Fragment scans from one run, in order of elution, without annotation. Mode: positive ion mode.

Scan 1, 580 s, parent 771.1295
# m/z, intensità
133.078, 0.03
166.084, 0.02
233.163, 0.03
363.179, 0.03
404.222, 0.03
411.227, 0.02
578.340, 0.02
653.370, 0.03
768.756, 0.02
771.131, 1.00

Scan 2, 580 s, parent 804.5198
# m/z, intensità
117.083, 0.59
175.123, 0.68
331.189, 0.54
389.227, 0.56
447.267, 1.00
505.303, 0.73
621.381, 0.53
679.417, 0.49
800.813, 0.41
801.147, 0.40

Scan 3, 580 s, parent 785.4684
# m/z, intensità
99.076, 0.07
144.068, 0.10
483.274, 0.05
732.104, 0.06
732.433, 0.06
741.449, 0.07
745.429, 0.06
769.444, 0.06
783.466, 0.05
785.470, 1.00

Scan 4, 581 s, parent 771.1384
# m/z, intensità
133.078, 0.03
157.114, 0.04
177.101, 0.04
527.311, 0.03
599.370, 0.04
683.385, 0.04
711.426, 0.03
717.460, 0.03
767.970, 0.03
771.138, 1.00

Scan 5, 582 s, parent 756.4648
# m/z, intensità
117.087, 0.02
133.080, 0.02
381.217, 0.02
432.252, 0.02
454.259, 0.02
454.755, 0.03
581.327, 0.02
725.440, 0.02
754.436, 0.02
756.465, 1.00

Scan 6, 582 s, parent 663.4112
# m/z, intensità
115.069, 0.04
375.216, 0.03
403.227, 0.03
405.231, 0.03
417.240, 0.05
447.277, 0.03
505.309, 0.04
579.339, 0.03
615.384, 0.03
663.411, 1.00

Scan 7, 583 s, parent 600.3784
# m/z, intensità
175.125, 0.04
313.181, 0.03
361.206, 0.03
389.233, 0.05
419.246, 0.04
447.274, 0.03
505.310, 0.03
506.320, 0.04
563.355, 0.03
600.377, 1.00

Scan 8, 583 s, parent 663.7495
# m/z, intensità
99.077, 0.02
108.081, 0.03
115.070, 0.02
117.086, 0.03
175.126, 0.04
233.164, 0.02
388.237, 0.02
446.262, 0.02
461.271, 0.02
663.748, 1.00

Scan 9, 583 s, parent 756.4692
# m/z, intensità
133.082, 0.03
359.204, 0.02
439.260, 0.02
468.272, 0.02
498.293, 0.02
512.306, 0.02
521.310, 0.02
583.374, 0.02
754.200, 0.02
756.469, 1.00

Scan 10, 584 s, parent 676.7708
# m/z, intensità
117.086, 0.70
157.116, 0.68
433.267, 0.55
447.273, 1.00
454.266, 0.87
537.309, 0.57
563.349, 0.95
621.397, 0.96
642.884, 0.59
673.423, 0.73

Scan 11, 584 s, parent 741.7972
# m/z, intensità
99.075, 0.02
157.120, 0.02
175.126, 0.02
377.204, 0.02
391.213, 0.02
418.245, 0.02
475.273, 0.02
490.288, 0.02
563.345, 0.02
741.797, 1.00

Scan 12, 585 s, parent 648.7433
# m/z, intensità
108.080, 0.04
117.086, 0.05
133.078, 0.03
175.126, 0.03
233.163, 0.03
319.162, 0.04
493.277, 0.04
549.340, 0.05
621.391, 0.04
648.740, 1.00

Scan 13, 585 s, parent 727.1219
# m/z, intensità
101.090, 0.02
117.086, 0.03
391.211, 0.02
533.320, 0.02
577.354, 0.02
678.424, 0.04
678.747, 0.03
685.401, 0.02
725.427, 0.02
727.120, 1.00

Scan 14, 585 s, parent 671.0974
# m/z, intensità
233.161, 0.63
367.208, 0.62
396.725, 0.60
425.243, 0.92
447.274, 1.00
483.785, 0.74
512.305, 0.66
649.072, 0.89
649.408, 0.72
653.404, 0.82

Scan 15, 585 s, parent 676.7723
# m/z, intensità
331.197, 0.80
363.183, 0.88
447.273, 0.81
454.272, 0.63
505.310, 0.80
563.357, 0.70
595.341, 0.61
673.082, 1.00
673.419, 0.84
673.745, 0.71

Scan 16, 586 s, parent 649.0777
# m/z, intensità
108.080, 0.02
117.086, 0.02
133.080, 0.02
175.125, 0.02
313.185, 0.02
389.234, 0.04
447.278, 0.04
449.258, 0.03
563.345, 0.02
649.076, 1.00

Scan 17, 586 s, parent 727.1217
# m/z, intensità
115.070, 0.02
117.088, 0.03
177.106, 0.02
463.277, 0.02
467.272, 0.02
511.312, 0.02
555.333, 0.02
579.353, 0.02
678.757, 0.02
727.122, 1.00

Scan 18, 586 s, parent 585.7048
# m/z, intensità
313.190, 0.04
373.237, 0.03
375.223, 0.03
389.234, 0.06
409.274, 0.04
431.259, 0.03
505.312, 0.03
563.352, 0.04
584.114, 0.05
585.704, 1.00

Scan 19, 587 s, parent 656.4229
# m/z, intensità
117.085, 0.79
377.201, 0.69
389.234, 1.00
403.737, 0.54
432.256, 0.83
435.237, 0.80
447.276, 0.85
461.269, 0.67
490.295, 0.83
505.317, 0.63

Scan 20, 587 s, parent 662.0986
# m/z, intensità
313.187, 0.55
389.238, 1.00
403.231, 0.64
409.248, 0.80
438.276, 0.56
447.277, 0.64
621.392, 0.57
658.399, 0.56
658.741, 0.75
659.080, 0.64

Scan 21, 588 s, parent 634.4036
# m/z, intensità
255.143, 0.04
389.234, 0.05
447.279, 0.03
505.312, 0.03
563.355, 0.03
621.397, 0.03
631.383, 0.03
631.631, 0.09
631.891, 0.03
634.401, 1.00

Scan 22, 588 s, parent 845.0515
# m/z, intensità
117.087, 0.03
505.318, 0.03
563.357, 0.03
737.474, 0.02
790.162, 0.05
790.506, 0.04
790.828, 0.05
842.557, 0.03
843.534, 0.03
845.050, 1.00

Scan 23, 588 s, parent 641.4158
# m/z, intensità
175.128, 0.54
331.193, 0.54
352.200, 0.62
381.221, 0.52
389.236, 1.00
439.261, 0.63
447.278, 0.75
505.314, 0.67
526.825, 0.53
639.391, 0.60

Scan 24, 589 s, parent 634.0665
# m/z, intensità
117.086, 0.03
175.127, 0.03
389.238, 0.02
417.250, 0.03
447.276, 0.04
505.318, 0.03
631.637, 0.03
631.887, 0.03
632.406, 0.02
634.067, 1.00

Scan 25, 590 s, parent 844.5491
# m/z, intensità
117.084, 0.02
389.234, 0.03
447.273, 0.02
563.356, 0.04
621.393, 0.03
679.433, 0.03
790.162, 0.02
790.497, 0.03
790.828, 0.04
844.549, 1.00

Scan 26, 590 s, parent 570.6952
# m/z, intensità
117.086, 0.03
313.182, 0.04
371.222, 0.04
380.225, 0.05
389.235, 0.05
438.268, 0.04
447.273, 0.06
467.293, 0.05
505.310, 0.05
570.695, 1.00

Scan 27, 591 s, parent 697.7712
# m/z, intensità
115.067, 0.02
117.086, 0.02
175.124, 0.01
405.231, 0.01
410.238, 0.02
433.256, 0.01
439.759, 0.02
477.284, 0.01
535.324, 0.01
697.770, 1.00

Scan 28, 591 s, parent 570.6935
# m/z, intensità
108.079, 0.04
117.084, 0.03
284.811, 0.03
342.206, 0.03
389.234, 0.11
438.774, 0.04
448.276, 0.04
564.352, 0.04
566.354, 0.04
570.692, 1.00

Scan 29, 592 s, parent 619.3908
# m/z, intensità
117.085, 0.03
175.123, 0.02
389.235, 0.06
424.252, 0.02
447.270, 0.06
505.313, 0.03
539.984, 0.03
563.353, 0.03
616.615, 0.03
619.389, 1.00

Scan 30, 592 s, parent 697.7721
# m/z, intensità
117.086, 0.02
380.237, 0.02
389.236, 0.02
410.238, 0.02
447.273, 0.02
505.314, 0.02
619.380, 0.01
621.391, 0.02
657.149, 0.02
697.771, 1.00

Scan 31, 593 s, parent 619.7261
# m/z, intensità
115.073, 0.03
117.085, 0.03
389.240, 0.04
393.955, 0.03
405.229, 0.03
438.267, 0.03
447.273, 0.05
505.312, 0.03
539.985, 0.07
619.725, 1.00

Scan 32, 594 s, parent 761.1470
# m/z, intensità
99.076, 0.02
117.086, 0.03
133.080, 0.02
177.102, 0.02
195.097, 0.02
707.113, 0.02
712.114, 0.03
712.449, 0.02
712.782, 0.03
761.148, 1.00

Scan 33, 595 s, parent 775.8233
# m/z, intensità
117.089, 0.03
361.207, 0.03
411.231, 0.03
446.275, 0.03
461.266, 0.03
469.279, 0.03
513.290, 0.03
683.402, 0.03
771.441, 0.03
775.823, 1.00

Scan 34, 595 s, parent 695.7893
# m/z, intensità
389.236, 0.74
447.278, 0.63
483.293, 0.51
505.318, 0.56
621.397, 0.55
679.438, 0.55
692.100, 0.57
692.430, 1.00
692.765, 0.83
693.098, 0.58

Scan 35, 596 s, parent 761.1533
# m/z, intensità
117.087, 0.04
144.076, 0.03
418.236, 0.03
453.277, 0.02
490.301, 0.03
519.316, 0.03
548.862, 0.03
653.394, 0.03
710.449, 0.03
761.153, 1.00

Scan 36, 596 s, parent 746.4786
# m/z, intensità
117.090, 0.02
133.083, 0.03
144.075, 0.02
366.216, 0.02
396.237, 0.02
490.300, 0.02
697.788, 0.03
698.111, 0.02
725.451, 0.02
746.477, 1.00

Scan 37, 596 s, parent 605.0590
# m/z, intensità
103.072, 0.02
117.087, 0.03
344.215, 0.02
389.242, 0.03
447.279, 0.02
448.292, 0.02
489.311, 0.02
505.324, 0.03
603.393, 0.02
605.058, 1.00

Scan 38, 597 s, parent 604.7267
# m/z, intensità
335.702, 0.02
373.231, 0.04
375.228, 0.03
433.270, 0.03
447.286, 0.03
460.787, 0.02
489.817, 0.02
491.308, 0.03
563.364, 0.03
604.727, 1.00

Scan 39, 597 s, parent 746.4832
# m/z, intensità
99.078, 0.02
133.084, 0.02
417.257, 0.02
419.257, 0.01
468.298, 0.02
491.305, 0.02
497.306, 0.02
697.791, 0.01
698.459, 0.02
746.483, 1.00

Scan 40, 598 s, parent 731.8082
# m/z, intensità
99.078, 0.02
133.086, 0.02
419.256, 0.02
446.273, 0.03
463.279, 0.02
475.292, 0.02
504.320, 0.02
682.770, 0.02
683.446, 0.03
731.807, 1.00

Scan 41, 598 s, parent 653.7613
# m/z, intensità
117.089, 0.03
313.190, 0.02
389.241, 0.03
409.257, 0.03
417.253, 0.02
447.282, 0.03
453.284, 0.02
505.323, 0.03
579.355, 0.03
653.759, 1.00

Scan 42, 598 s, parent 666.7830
# m/z, intensità
175.128, 0.62
186.117, 0.60
389.241, 0.73
391.221, 0.91
447.279, 1.00
467.293, 0.58
468.289, 0.68
505.326, 0.72
563.364, 0.81
663.089, 0.58

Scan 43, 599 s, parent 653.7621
# m/z, intensità
108.082, 0.02
175.130, 0.02
389.246, 0.03
417.260, 0.03
447.285, 0.03
504.320, 0.02
505.320, 0.02
563.361, 0.02
621.410, 0.03
653.761, 1.00

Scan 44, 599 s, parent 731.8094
# m/z, intensità
89.058, 0.02
115.075, 0.02
133.084, 0.03
375.222, 0.02
403.244, 0.02
482.299, 0.02
504.321, 0.02
683.114, 0.02
683.436, 0.02
731.809, 1.00

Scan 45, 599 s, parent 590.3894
# m/z, intensità
87.041, 0.03
117.089, 0.03
331.202, 0.04
389.245, 0.07
447.279, 0.06
448.286, 0.03
505.330, 0.04
563.363, 0.05
588.399, 0.03
590.388, 1.00

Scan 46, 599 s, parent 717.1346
# m/z, intensità
115.072, 0.03
133.083, 0.03
381.231, 0.02
402.258, 0.02
475.299, 0.03
477.295, 0.03
668.103, 0.05
668.435, 0.03
714.445, 0.02
717.134, 1.00

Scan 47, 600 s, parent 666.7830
# m/z, intensità
380.244, 0.64
389.248, 0.85
391.222, 0.64
410.747, 0.64
438.277, 0.60
447.280, 0.78
526.335, 0.62
563.368, 0.65
663.424, 0.74
663.758, 1.00

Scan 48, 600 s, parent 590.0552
# m/z, intensità
175.135, 0.02
380.241, 0.03
389.247, 0.05
390.246, 0.03
409.261, 0.02
429.272, 0.02
447.285, 0.04
563.368, 0.02
564.372, 0.02
590.055, 1.00

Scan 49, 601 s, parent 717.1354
# m/z, intensità
115.076, 0.02
133.083, 0.02
157.120, 0.02
361.210, 0.02
388.239, 0.02
402.249, 0.02
424.268, 0.02
468.290, 0.02
668.769, 0.02
717.135, 1.00

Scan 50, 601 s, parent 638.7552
# m/z, intensità
108.083, 0.04
117.086, 0.05
175.133, 0.03
366.227, 0.04
389.245, 0.06
419.248, 0.03
447.285, 0.04
635.161, 0.04
635.391, 0.03
638.752, 1.00

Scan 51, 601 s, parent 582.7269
# m/z, intensità
117.090, 0.39
313.194, 0.39
380.237, 0.63
389.247, 0.71
409.257, 0.72
438.277, 0.37
447.284, 1.00
467.300, 0.42
467.806, 0.44
579.341, 0.36

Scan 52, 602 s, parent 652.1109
# m/z, intensità
389.242, 0.86
405.245, 0.86
438.281, 0.74
445.270, 1.00
446.277, 0.94
447.282, 0.97
467.297, 0.80
505.321, 0.78
563.366, 0.80
621.409, 0.77

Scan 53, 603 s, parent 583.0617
# m/z, intensità
313.194, 0.53
331.203, 0.67
351.218, 0.55
380.240, 0.64
389.245, 0.77
409.260, 1.00
409.759, 0.54
438.280, 0.49
447.287, 0.92
505.325, 0.60

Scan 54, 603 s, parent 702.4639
# m/z, intensità
117.088, 0.03
197.113, 0.02
233.176, 0.02
331.204, 0.01
417.255, 0.02
447.285, 0.02
563.364, 0.02
651.420, 0.01
653.428, 0.01
702.463, 1.00

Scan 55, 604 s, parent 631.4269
# m/z, intensità
117.090, 0.66
233.167, 0.53
366.225, 0.54
366.726, 0.56
389.246, 0.65
395.244, 1.00
419.261, 0.59
424.268, 0.58
447.284, 0.58
511.330, 0.62

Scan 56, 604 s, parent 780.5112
# m/z, intensità
410.257, 0.04
432.255, 0.03
461.287, 0.03
563.356, 0.04
702.126, 0.04
726.132, 0.03
731.479, 0.05
731.812, 0.04
732.145, 0.05
780.511, 1.00

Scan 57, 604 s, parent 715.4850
# m/z, intensità
117.088, 0.46
133.083, 0.63
175.129, 0.40
505.330, 0.61
541.335, 0.72
563.372, 0.58
621.413, 0.41
711.793, 1.00
712.128, 0.95
712.471, 0.54

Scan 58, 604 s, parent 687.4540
# m/z, intensità
115.074, 0.04
133.085, 0.03
175.129, 0.04
313.196, 0.04
361.212, 0.03
417.261, 0.03
639.089, 0.06
639.430, 0.05
679.454, 0.03
687.453, 1.00

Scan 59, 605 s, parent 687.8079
# m/z, intensità
87.045, 0.02
108.087, 0.02
117.093, 0.02
175.136, 0.02
389.259, 0.02
424.284, 0.01
431.281, 0.02
535.352, 0.02
651.444, 0.02
687.806, 1.00

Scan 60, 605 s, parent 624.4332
# m/z, intensità
108.087, 0.04
351.232, 0.03
447.301, 0.03
477.997, 0.03
503.326, 0.02
540.015, 0.06
607.408, 0.02
621.432, 0.03
622.041, 0.27
624.431, 1.00

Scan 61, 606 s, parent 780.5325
# m/z, intensità
144.076, 0.02
175.133, 0.03
315.177, 0.02
403.258, 0.03
505.330, 0.02
512.338, 0.02
687.490, 0.02
731.827, 0.04
732.157, 0.02
780.533, 1.00

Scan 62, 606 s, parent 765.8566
# m/z, intensità
175.136, 0.03
410.262, 0.02
417.265, 0.02
491.333, 0.02
519.342, 0.02
716.822, 0.04
717.157, 0.05
717.491, 0.04
717.830, 0.02
765.857, 1.00

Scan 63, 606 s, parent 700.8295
# m/z, intensità
87.045, 0.80
389.258, 0.58
447.299, 0.86
461.303, 0.61
505.342, 0.97
621.431, 0.52
679.473, 0.64
697.139, 0.57
697.465, 1.00
697.801, 0.56

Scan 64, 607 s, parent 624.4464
# m/z, intensità
117.096, 0.02
255.167, 0.02
389.264, 0.03
447.309, 0.03
489.344, 0.03
491.331, 0.02
540.028, 0.02
621.456, 0.02
622.052, 0.20
624.445, 1.00

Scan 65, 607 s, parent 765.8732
# m/z, intensità
177.120, 0.02
425.277, 0.02
483.322, 0.02
490.334, 0.03
504.343, 0.02
591.914, 0.02
716.832, 0.02
717.502, 0.03
717.831, 0.02
765.874, 1.00

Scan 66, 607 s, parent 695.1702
# m/z, intensità
175.139, 0.50
255.166, 0.49
319.186, 0.73
374.242, 0.74
389.263, 0.64
432.282, 0.67
438.304, 0.64
447.310, 0.70
490.327, 1.00
577.397, 0.49

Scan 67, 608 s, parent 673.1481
# m/z, intensità
108.089, 0.03
117.094, 0.04
431.291, 0.02
447.307, 0.03
453.304, 0.02
505.358, 0.03
533.369, 0.03
624.451, 0.02
671.461, 0.04
673.144, 1.00

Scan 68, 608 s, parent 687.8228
# m/z, intensità
389.264, 0.03
438.302, 0.01
447.308, 0.01
467.321, 0.01
497.347, 0.01
505.355, 0.02
563.398, 0.01
679.483, 0.01
681.465, 0.02
687.822, 1.00

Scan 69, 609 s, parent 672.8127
# m/z, intensità
117.096, 0.03
303.192, 0.02
453.312, 0.02
504.344, 0.02
505.353, 0.03
521.344, 0.02
563.400, 0.03
621.446, 0.02
624.445, 0.02
672.811, 1.00

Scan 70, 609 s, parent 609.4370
# m/z, intensità
117.094, 0.05
175.139, 0.03
371.250, 0.03
389.264, 0.05
438.305, 0.04
447.309, 0.05
467.831, 0.03
505.356, 0.05
563.401, 0.04
609.435, 1.00

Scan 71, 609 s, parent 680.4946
# m/z, intensità
117.096, 0.74
133.090, 0.67
333.197, 0.91
380.259, 0.66
381.252, 1.00
389.265, 0.96
409.282, 0.91
410.273, 0.76
447.313, 0.97
449.295, 0.80

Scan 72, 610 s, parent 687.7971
# m/z, intensità
117.091, 0.03
313.203, 0.02
380.245, 0.02
381.236, 0.02
409.264, 0.02
439.277, 0.02
447.293, 0.02
505.335, 0.02
563.378, 0.03
687.797, 1.00

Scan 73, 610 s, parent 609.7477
# m/z, intensità
117.090, 0.03
175.133, 0.02
389.252, 0.04
447.294, 0.04
496.331, 0.02
505.340, 0.02
506.341, 0.02
545.367, 0.02
563.378, 0.04
609.748, 1.00

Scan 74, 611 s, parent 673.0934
# m/z, intensità
117.087, 0.02
389.236, 0.02
405.229, 0.01
417.243, 0.01
438.271, 0.01
446.264, 0.01
447.276, 0.02
505.315, 0.02
621.390, 0.02
673.092, 1.00

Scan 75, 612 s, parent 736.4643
# m/z, intensità
117.086, 0.02
133.081, 0.02
255.143, 0.02
439.259, 0.02
461.275, 0.02
512.298, 0.02
541.823, 0.02
562.341, 0.02
687.770, 0.03
736.464, 1.00

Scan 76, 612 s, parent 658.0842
# m/z, intensità
117.085, 0.02
255.143, 0.02
389.236, 0.02
447.272, 0.03
453.275, 0.02
477.284, 0.02
505.316, 0.03
563.355, 0.02
621.392, 0.02
658.083, 1.00

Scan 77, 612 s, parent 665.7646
# m/z, intensità
157.118, 0.60
313.188, 0.56
347.187, 0.55
389.234, 0.61
405.227, 0.88
409.246, 0.72
417.249, 0.80
446.266, 0.64
447.271, 1.00
453.284, 0.55

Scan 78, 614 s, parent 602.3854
# m/z, intensità
175.123, 0.34
371.217, 0.33
380.224, 0.59
389.229, 0.60
409.244, 1.00
409.741, 0.40
438.260, 0.70
447.267, 0.81
467.283, 0.75
505.302, 0.48

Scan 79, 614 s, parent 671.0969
# m/z, intensità
186.116, 0.86
389.228, 0.86
438.260, 0.84
447.271, 0.98
467.279, 0.81
504.299, 1.00
563.345, 0.81
621.380, 0.93
667.731, 0.80
668.076, 0.92

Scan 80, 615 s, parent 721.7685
# m/z, intensità
115.069, 0.01
117.082, 0.02
197.101, 0.02
389.225, 0.01
402.225, 0.01
409.236, 0.01
410.225, 0.01
665.397, 0.01
673.403, 0.02
721.769, 1.00

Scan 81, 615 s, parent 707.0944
# m/z, intensità
87.035, 0.03
157.111, 0.03
410.226, 0.04
419.228, 0.03
453.265, 0.02
591.328, 0.02
651.384, 0.03
658.395, 0.04
658.740, 0.04
707.095, 1.00

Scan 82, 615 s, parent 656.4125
# m/z, intensità
175.122, 0.42
389.224, 1.00
395.224, 0.48
409.238, 0.49
419.234, 0.42
447.261, 0.46
453.763, 0.45
505.295, 0.43
535.313, 0.47
621.376, 0.62

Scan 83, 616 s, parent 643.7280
# m/z, intensità
108.082, 0.04
117.083, 0.04
313.176, 0.03
389.224, 0.05
447.262, 0.04
467.276, 0.04
489.283, 0.03
563.343, 0.06
564.336, 0.03
643.724, 1.00

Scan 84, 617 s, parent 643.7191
# m/z, intensità
331.184, 0.02
389.219, 0.03
409.230, 0.03
431.243, 0.02
447.256, 0.03
467.268, 0.02
489.787, 0.02
563.328, 0.03
642.114, 0.03
643.718, 1.00

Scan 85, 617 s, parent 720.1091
# m/z, intensità
117.083, 0.97
313.176, 0.91
389.218, 0.91
403.215, 0.88
409.233, 0.78
447.254, 0.84
461.251, 0.94
490.269, 0.84
716.758, 0.83
717.087, 1.00

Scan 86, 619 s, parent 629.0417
# m/z, intensità
117.081, 0.03
233.151, 0.03
380.213, 0.03
447.254, 0.05
505.288, 0.05
563.326, 0.03
564.338, 0.03
621.364, 0.03
627.355, 0.04
629.038, 1.00

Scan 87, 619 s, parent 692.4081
# m/z, intensità
117.080, 0.02
175.119, 0.02
402.224, 0.02
438.252, 0.02
475.270, 0.02
504.284, 0.02
504.791, 0.02
505.292, 0.02
644.377, 0.02
692.409, 1.00

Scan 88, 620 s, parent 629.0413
# m/z, intensità
117.080, 0.03
331.186, 0.04
389.214, 0.05
409.231, 0.04
447.256, 0.06
467.263, 0.03
505.291, 0.03
563.329, 0.02
621.364, 0.04
629.040, 1.00

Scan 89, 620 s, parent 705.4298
# m/z, intensità
389.217, 1.00
438.245, 0.51
439.239, 0.77
468.257, 0.62
497.274, 0.65
505.289, 0.68
555.312, 0.50
621.360, 0.55
679.401, 0.70
701.738, 0.67

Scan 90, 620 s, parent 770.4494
# m/z, intensità
117.079, 0.02
337.174, 0.02
381.214, 0.02
389.216, 0.02
461.259, 0.02
721.765, 0.05
722.094, 0.04
722.423, 0.03
722.764, 0.02
770.450, 1.00

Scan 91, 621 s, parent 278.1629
# m/z, intensità
91.045, 0.56
105.059, 0.48
117.058, 0.69
129.056, 0.38
179.068, 0.40
191.067, 1.00
192.071, 0.44
205.080, 0.44
218.086, 0.65
233.110, 0.78

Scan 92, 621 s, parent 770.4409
# m/z, intensità
87.035, 0.02
410.217, 0.03
424.229, 0.02
447.245, 0.03
511.281, 0.03
653.339, 0.02
721.395, 0.02
721.732, 0.03
722.082, 0.04
770.439, 1.00

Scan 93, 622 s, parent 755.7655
# m/z, intensità
99.070, 0.04
233.154, 0.03
396.202, 0.03
405.205, 0.03
424.230, 0.03
446.246, 0.03
511.280, 0.03
707.074, 0.07
707.403, 0.05
755.765, 1.00

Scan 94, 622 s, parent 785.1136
# m/z, intensità
115.062, 0.03
380.209, 0.03
563.288, 0.04
621.351, 0.05
644.389, 0.03
731.071, 0.04
738.436, 0.03
741.090, 0.03
741.429, 0.05
785.113, 1.00

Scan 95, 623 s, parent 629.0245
# m/z, intensità
117.077, 0.02
389.208, 0.04
438.239, 0.03
447.245, 0.04
467.257, 0.02
496.272, 0.02
505.280, 0.03
563.313, 0.02
621.347, 0.03
629.024, 1.00

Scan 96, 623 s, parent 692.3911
# m/z, intensità
117.080, 0.01
389.206, 0.02
405.205, 0.01
446.234, 0.01
447.243, 0.02
504.270, 0.01
505.281, 0.02
563.312, 0.01
679.385, 0.02
692.391, 1.00

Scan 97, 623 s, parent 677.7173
# m/z, intensità
361.181, 0.02
389.207, 0.03
419.219, 0.02
438.237, 0.02
447.243, 0.02
505.278, 0.02
563.316, 0.02
674.865, 0.02
675.364, 0.02
677.716, 1.00

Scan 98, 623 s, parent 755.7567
# m/z, intensità
101.083, 0.02
410.209, 0.02
433.230, 0.02
439.229, 0.02
461.230, 0.02
490.254, 0.01
563.304, 0.02
707.069, 0.02
707.728, 0.02
755.757, 1.00

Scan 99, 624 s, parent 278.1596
# m/z, intensità
105.058, 0.36
117.056, 0.53
155.067, 0.41
179.064, 0.55
191.064, 1.00
192.070, 0.34
203.063, 0.45
205.078, 0.56
218.086, 0.64
233.107, 0.53

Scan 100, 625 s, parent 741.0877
# m/z, intensità
108.074, 0.02
175.117, 0.02
367.200, 0.02
374.191, 0.02
446.240, 0.02
453.739, 0.03
511.274, 0.02
692.729, 0.05
693.067, 0.02
741.087, 1.00

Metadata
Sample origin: Mus musculus
Acquired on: maXis
Sample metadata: time: day of treatment: d1; material: feces; method: C18 reverse phase, positive ESI LC-MS/MS; treatment: HMO in drinking water; treatment stage: Treatment
Keywords: Metabolomics
